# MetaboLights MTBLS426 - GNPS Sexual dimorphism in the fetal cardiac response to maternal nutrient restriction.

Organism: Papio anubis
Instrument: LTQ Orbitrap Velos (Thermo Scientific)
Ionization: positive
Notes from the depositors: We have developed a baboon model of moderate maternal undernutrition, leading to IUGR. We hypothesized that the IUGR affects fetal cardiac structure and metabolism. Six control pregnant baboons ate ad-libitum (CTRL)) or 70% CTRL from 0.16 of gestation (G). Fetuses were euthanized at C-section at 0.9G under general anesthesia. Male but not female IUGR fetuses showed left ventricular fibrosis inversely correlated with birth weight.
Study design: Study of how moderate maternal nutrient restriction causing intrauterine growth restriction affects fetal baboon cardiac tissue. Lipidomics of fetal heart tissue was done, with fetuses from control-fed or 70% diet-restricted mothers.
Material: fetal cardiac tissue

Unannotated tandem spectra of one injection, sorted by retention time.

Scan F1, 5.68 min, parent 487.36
{"mz": [184.137,185.148,186.208,303.311,304.302,316.202,375.346,387.302,431.351,469.339], "intensity": [0.18,0.20,0.09,0.07,0.04,0.04,0.16,0.11,1.00,0.12]}

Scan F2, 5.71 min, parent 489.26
{"mz": [156.061,168.183,184.157,200.174,276.164,302.287,318.069,373.437,378.226,389.351,413.370,415.407,432.418,433.369,442.458,457.298,471.425,481.033], "intensity": [0.11,0.22,0.24,0.12,0.27,0.13,0.15,0.12,0.11,1.00,0.19,0.11,0.12,0.73,0.41,0.13,0.68,0.84]}

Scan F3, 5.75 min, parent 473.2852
{"mz": [102.021,124.988,184.154,302.224,333.196,373.267,374.275,417.264,426.370,455.427], "intensity": [0.16,0.05,0.11,0.23,0.18,1.00,0.04,0.05,0.33,0.05]}

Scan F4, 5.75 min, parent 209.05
{"mz": [95.049,125.015,127.012,140.992,143.007,165.028,167.007,180.066,181.059,191.044], "intensity": [0.06,0.04,0.61,0.22,0.05,0.11,0.12,0.04,1.00,0.16]}

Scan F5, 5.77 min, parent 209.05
{"mz": [79.106,103.129,107.047,111.083,117.100,127.031,133.082,135.065,141.034,149.113,153.091,159.126,163.082,165.155,167.143,177.136,181.059,191.086], "intensity": [0.07,0.06,0.07,0.14,0.09,0.43,0.06,0.11,0.08,0.14,0.13,0.07,0.07,0.36,0.40,0.16,0.84,1.00]}

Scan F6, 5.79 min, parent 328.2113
{"mz": [102.086,184.202,188.084,227.153,228.120,242.123,251.032,253.083,272.131,283.156,288.109,310.208,311.187], "intensity": [0.15,0.08,0.14,0.04,1.00,0.05,0.05,0.10,0.10,0.06,0.04,0.12,0.10]}

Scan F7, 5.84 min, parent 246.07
{"mz": [105.846,121.005,138.061,140.077,142.148,144.126,151.134,173.938,187.032,192.963,210.882,212.259,228.219], "intensity": [0.14,0.04,0.08,0.07,0.14,0.10,0.48,0.21,0.04,0.11,0.06,0.54,1.00]}

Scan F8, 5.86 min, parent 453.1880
{"mz": [221.168,279.149,307.008,313.113,375.305,377.281,379.236,387.105,393.222,395.408,407.348,418.407,421.331,423.463,425.341,435.277,436.285,444.764], "intensity": [0.12,0.20,0.15,0.11,0.22,0.26,0.16,0.18,0.19,0.21,0.33,0.28,0.27,0.17,0.24,1.00,0.19,0.32]}

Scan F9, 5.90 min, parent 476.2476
{"mz": [123.098,216.112,217.030,242.093,244.133,262.181,298.239,420.375,431.332,458.394,459.384], "intensity": [0.07,1.00,0.06,0.05,0.14,0.65,0.05,0.10,0.27,0.19,0.18]}

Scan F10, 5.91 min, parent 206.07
{"mz": [125.064,138.953,165.003,179.038,189.089], "intensity": [0.19,0.10,0.14,1.00,0.14]}

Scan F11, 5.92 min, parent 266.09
{"mz": [125.015,151.030,163.031,179.027,179.062,189.046,191.062,205.041,207.057,217.042,220.089,223.979,224.979,235.052,235.076,236.084,238.099,248.083], "intensity": [0.37,0.05,0.23,0.04,0.21,0.05,0.24,0.20,1.00,0.08,0.46,0.10,0.21,0.12,0.04,0.15,0.42,0.28]}

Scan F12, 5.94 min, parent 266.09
{"mz": [163.021,191.115,205.142,207.059,208.151,220.109,231.211,234.139,235.230,236.221,238.116,248.095,249.147], "intensity": [0.16,0.37,0.09,1.00,0.05,0.48,0.07,0.11,0.06,0.06,0.54,0.44,0.13]}

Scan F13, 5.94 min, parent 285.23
{"mz": [98.984,125.000,143.154,160.976,182.022,185.128,197.128,201.160,222.969,228.171,285.229], "intensity": [0.06,0.11,0.24,0.20,0.34,1.00,0.05,0.07,0.28,0.05,0.40]}

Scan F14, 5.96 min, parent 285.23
{"mz": [143.156,185.150,228.147,267.247], "intensity": [0.08,1.00,0.10,0.12]}

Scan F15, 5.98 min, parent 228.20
{"mz": [99.081,175.082,193.121,210.128,211.099], "intensity": [0.04,0.39,0.63,0.24,1.00]}

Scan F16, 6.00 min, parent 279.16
{"mz": [81.033,123.090,129.045,133.072,149.084,151.193,155.188,167.062,173.126,183.148,191.152,204.244,205.071,219.273,233.232,235.228,243.237,261.177], "intensity": [0.09,0.06,0.13,0.11,0.25,0.05,0.07,0.08,0.07,0.06,0.05,0.06,1.00,0.08,0.10,0.07,0.16,0.63]}

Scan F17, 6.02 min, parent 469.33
{"mz": [102.091,133.065,168.138,319.115,369.238,469.327], "intensity": [0.05,0.02,0.34,0.03,0.04,1.00]}

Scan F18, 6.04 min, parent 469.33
{"mz": [102.103,168.073,184.129,286.181,319.090,329.222,369.252,370.287,451.354,452.286], "intensity": [0.05,1.00,0.04,0.04,0.11,0.09,0.50,0.06,0.04,0.07]}

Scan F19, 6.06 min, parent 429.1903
{"mz": [119.026,133.044,279.167,411.272], "intensity": [0.21,0.16,1.00,0.76]}

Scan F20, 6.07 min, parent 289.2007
{"mz": [95.085,97.065,103.075,109.101,121.101,125.096,127.112,133.086,139.112,151.112,155.107,157.122,169.122,271.190,289.200], "intensity": [0.05,0.04,0.16,0.12,0.21,0.06,0.07,0.15,0.85,0.10,0.04,0.46,0.19,0.12,1.00]}

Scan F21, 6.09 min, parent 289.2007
{"mz": [87.107,109.103,121.128,123.026,133.053,135.072,139.153,151.133,157.112,159.154,169.128,171.203,257.264,259.245,271.219,272.270], "intensity": [0.08,0.10,0.10,0.08,0.12,0.11,0.49,0.08,0.46,0.04,0.54,0.08,0.06,0.12,1.00,0.08]}

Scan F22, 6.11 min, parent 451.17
{"mz": [241.229,301.258,314.239,339.088,347.191,373.693,380.777,391.215,393.217,395.193,410.223,415.421,419.296,422.003,431.465,432.338,433.391,434.468], "intensity": [0.17,0.15,0.17,0.17,0.17,0.19,0.20,0.54,0.38,0.64,0.19,0.21,0.25,0.27,0.18,0.17,1.00,0.26]}

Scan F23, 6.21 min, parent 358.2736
{"mz": [113.015,123.127,155.032,168.091,213.112,218.080,226.100,238.860,256.260,295.313,298.152,313.205,323.319,326.267,327.304,340.208,341.410,349.326], "intensity": [0.12,0.23,0.13,0.51,0.11,0.14,0.14,0.14,0.10,0.11,0.20,0.47,0.10,0.26,0.13,1.00,0.75,0.16]}

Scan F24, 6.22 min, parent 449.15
{"mz": [260.992,337.024,393.086,449.149], "intensity": [0.08,0.34,1.00,0.21]}

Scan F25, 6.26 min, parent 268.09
{"mz": [138.020,140.093,165.110,192.241,193.080,207.149,208.101,209.212,214.271,222.192,223.025,233.173,236.135,238.153,240.186,248.195,250.193,251.295], "intensity": [0.08,0.06,0.16,0.20,0.98,0.18,0.05,0.72,0.07,0.44,0.09,0.08,0.22,0.21,0.58,0.07,1.00,0.60]}

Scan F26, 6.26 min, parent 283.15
{"mz": [127.036,130.086,189.125,195.063,199.144,205.120,255.068,283.151], "intensity": [0.04,0.05,0.10,1.00,0.22,0.06,0.06,0.19]}

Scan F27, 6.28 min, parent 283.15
{"mz": [132.967,169.099,189.125,190.173,195.083,199.219,205.135,209.154,219.110,220.093,223.265,235.190,241.242,247.192,251.223,255.124,265.215,266.170], "intensity": [0.12,0.07,0.16,0.08,0.88,0.09,0.33,0.09,0.08,0.16,0.07,0.08,0.08,0.18,0.32,0.13,1.00,0.21]}

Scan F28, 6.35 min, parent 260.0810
{"mz": [176.024,194.034,260.081], "intensity": [0.22,0.01,1.00]}

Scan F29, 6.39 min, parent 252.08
{"mz": [125.015,151.031,165.047,175.030,193.041,195.057,203.026,221.036,234.068,252.078], "intensity": [0.05,0.26,0.13,0.03,0.78,0.04,0.04,0.13,0.17,1.00]}

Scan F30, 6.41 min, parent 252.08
{"mz": [148.009,151.185,152.171,165.105,176.214,188.961,195.081,196.154,198.221,207.064,208.087,210.110,216.216,217.014,221.013,224.229,234.212,235.092], "intensity": [0.08,0.15,0.07,0.17,0.04,0.14,0.33,0.10,0.09,0.08,0.11,0.17,0.08,0.09,0.17,0.17,1.00,0.20]}

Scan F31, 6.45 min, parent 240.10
{"mz": [127.012,154.023,165.028,181.059,191.044,208.061,209.054,221.093,222.086,240.096], "intensity": [0.19,0.04,0.02,0.25,0.03,0.02,0.44,0.06,0.43,1.00]}

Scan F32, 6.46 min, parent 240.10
{"mz": [208.187,209.055,221.094,222.122], "intensity": [0.06,0.41,0.20,1.00]}

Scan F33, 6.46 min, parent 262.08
{"mz": [176.025,177.027,178.021,196.031,262.078], "intensity": [0.01,0.01,0.15,0.01,1.00]}

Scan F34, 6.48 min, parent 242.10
{"mz": [122.129,128.016,183.066,211.059,222.087,224.093,242.103], "intensity": [0.05,0.08,0.08,0.16,0.13,0.65,1.00]}

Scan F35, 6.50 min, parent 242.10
{"mz": [210.094,211.056,222.136,223.101,224.115], "intensity": [0.18,0.16,0.15,1.00,0.53]}

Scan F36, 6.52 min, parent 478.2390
{"mz": [107.044,125.047,127.974,140.984,171.963,190.075,216.125,217.092,243.143,289.053,290.101,414.153,418.290,442.395,459.375,460.333,461.368,470.086], "intensity": [0.09,0.27,0.07,0.26,0.85,0.08,0.09,0.06,0.06,0.09,1.00,0.15,0.08,0.09,0.10,0.29,0.62,0.06]}

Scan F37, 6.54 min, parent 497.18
{"mz": [196.187,260.094,412.904,423.877,441.326,453.271,454.307,465.316,467.099,479.230,480.502,488.533], "intensity": [0.05,1.00,0.07,0.05,0.07,0.07,0.05,0.08,0.06,0.20,0.11,0.17]}

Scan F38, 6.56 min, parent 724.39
{"mz": [184.077,238.032,361.255,364.434,411.368,539.478,552.458,587.532,606.532,637.377,640.483,665.221,688.510,689.615,693.979,705.514,706.608,715.879], "intensity": [0.12,1.00,0.16,0.49,0.11,0.16,0.13,0.17,0.11,0.10,0.11,0.12,0.13,0.12,0.11,0.15,0.95,0.17]}

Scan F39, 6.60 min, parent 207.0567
{"mz": [80.099,110.044,125.034,126.031,162.210,164.970,173.111,179.047,180.062,180.847,190.048], "intensity": [0.04,0.10,0.10,0.33,0.07,0.05,0.06,0.31,1.00,0.09,0.24]}

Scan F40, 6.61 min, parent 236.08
{"mz": [125.015,163.031,191.062,218.073,219.057,236.084], "intensity": [0.08,0.08,0.17,0.31,1.00,0.27]}

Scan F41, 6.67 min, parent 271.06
{"mz": [139.099,141.024,142.111,153.023,157.073,173.140,196.943,207.101,209.763,211.097,213.152,215.221,221.180,235.282,239.250,241.272,253.259,254.215], "intensity": [0.07,0.08,0.09,0.10,0.06,0.05,0.07,0.13,0.07,0.10,0.05,0.06,0.06,0.12,0.30,0.06,1.00,0.15]}

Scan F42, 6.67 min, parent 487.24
{"mz": [102.091,103.004,103.006,123.116,127.908,139.899,170.214,184.169,216.771,278.333,283.215,319.109,375.172,387.210,431.232,459.330], "intensity": [0.20,0.04,0.04,0.07,0.06,0.05,0.06,0.26,0.05,0.05,0.07,0.32,1.00,0.15,0.12,0.04]}

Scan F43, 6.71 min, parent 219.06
{"mz": [138.984,148.929,151.992,156.060,163.034,189.136,191.033,191.931], "intensity": [0.18,0.05,0.46,0.05,0.13,0.77,1.00,0.15]}

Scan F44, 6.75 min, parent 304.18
{"mz": [113.064,286.270,287.197], "intensity": [0.27,0.17,1.00]}

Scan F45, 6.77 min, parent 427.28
{"mz": [111.050,123.114,129.030,133.100,140.066,258.150,269.182,277.263,287.246,292.814,315.361,367.206,369.430,380.359,381.327,395.399,409.408,410.316], "intensity": [0.05,0.07,0.08,0.11,0.22,0.75,0.49,0.12,0.11,0.05,0.07,0.12,0.04,1.00,0.07,0.07,0.12,0.18]}

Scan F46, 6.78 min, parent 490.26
{"mz": [123.117,176.091,216.123,242.139,244.118,258.133,276.144,490.265], "intensity": [0.19,0.04,0.96,0.04,0.05,0.11,0.61,1.00]}

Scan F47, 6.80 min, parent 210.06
{"mz": [127.012,128.016,140.992,141.995,144.011,166.031,167.007,168.010,168.077,181.059,182.062,192.047,210.057], "intensity": [0.15,0.18,0.04,0.03,0.02,0.04,0.02,0.04,0.03,0.05,0.38,0.05,1.00]}

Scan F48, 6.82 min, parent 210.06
{"mz": [96.124,98.110,110.113,128.097,135.078,140.125,141.094,148.960,150.108,151.984,166.090,168.070,181.164,183.063,192.156,193.248], "intensity": [0.12,0.06,0.05,0.36,0.17,0.30,0.05,0.04,0.08,0.57,0.05,0.71,0.33,0.14,1.00,0.23]}

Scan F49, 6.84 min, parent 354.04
{"mz": [131.044,137.028,235.008,236.010,240.102,254.070,276.077,282.104,285.157,294.010,296.089,309.170,313.082,319.293,321.269,322.395,336.191,337.366], "intensity": [0.20,0.14,0.28,0.32,0.16,0.13,0.22,0.31,0.39,0.27,0.23,0.34,0.22,0.21,0.29,0.57,1.00,0.91]}

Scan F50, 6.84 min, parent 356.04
{"mz": [106.859,146.148,257.819,258.020,296.015,338.029,354.021,356.037], "intensity": [0.02,0.02,0.01,0.02,0.03,0.03,0.13,1.00]}

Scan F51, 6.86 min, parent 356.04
{"mz": [81.021,106.072,209.176,213.055,224.151,252.209,253.254,268.136,274.146,287.282,295.900,297.299,314.316,317.007,324.224,326.132,338.247,346.822], "intensity": [0.17,0.16,0.16,0.18,0.19,0.24,0.16,0.17,0.16,0.16,0.42,0.45,0.19,0.17,0.22,0.20,1.00,0.35]}

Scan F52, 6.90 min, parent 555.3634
{"mz": [216.105,298.224,341.288,423.413], "intensity": [0.16,0.57,0.17,1.00]}

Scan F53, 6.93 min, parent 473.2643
{"mz": [176.074,193.185,243.039,260.136,285.241,289.101,329.094,341.250,366.327,373.293,383.298,413.322,417.305,437.302,441.381,455.194,456.143,464.170], "intensity": [0.17,0.21,0.33,0.17,0.16,0.18,0.17,0.20,0.20,0.21,0.24,0.26,0.38,0.32,0.63,1.00,0.33,0.20]}

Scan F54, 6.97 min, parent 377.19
{"mz": [83.110,83.966,97.114,122.048,123.045,125.023,139.843,170.003,191.088,197.069,220.062,304.132,345.342,359.390,360.223], "intensity": [0.04,0.05,0.04,0.07,0.07,0.30,0.16,1.00,0.10,0.04,0.04,0.11,0.05,0.15,0.56]}

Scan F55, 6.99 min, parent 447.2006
{"mz": [84.989,141.065,289.182,307.280,387.234,389.149,411.458,429.261,430.292,431.280], "intensity": [0.07,0.23,0.28,0.11,0.05,0.05,0.05,0.41,1.00,0.33]}

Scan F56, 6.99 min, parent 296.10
{"mz": [138.995,152.026,155.026,177.046,187.031,196.052,204.057,205.041,218.073,221.073,233.036,234.068,237.068,246.068,250.099,260.084,264.078,278.094], "intensity": [0.19,0.28,0.12,1.00,0.12,0.07,0.24,0.27,0.06,0.15,0.14,0.42,0.51,0.14,0.11,0.08,0.45,0.30]}

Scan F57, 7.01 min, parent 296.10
{"mz": [177.124,204.055,221.238,234.090,236.217,237.129,240.027,246.165,250.203,251.126,253.173,254.191,260.173,264.126,265.169,268.204,278.199,279.305], "intensity": [0.15,0.24,0.21,0.52,0.09,0.15,0.08,0.22,0.08,0.08,0.08,0.08,0.15,0.99,0.20,0.07,1.00,0.15]}

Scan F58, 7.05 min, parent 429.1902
{"mz": [119.009,132.988,279.157,411.293], "intensity": [0.11,0.15,1.00,0.67]}

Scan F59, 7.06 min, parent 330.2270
{"mz": [115.039,116.107,123.117,138.128,142.123,270.170,330.228], "intensity": [0.06,0.88,0.37,0.09,0.04,0.04,1.00]}

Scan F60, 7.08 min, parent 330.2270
{"mz": [116.026,123.034,138.049,198.071,255.188,270.193,312.210,313.159], "intensity": [1.00,0.39,0.28,0.35,0.31,0.88,0.04,0.07]}
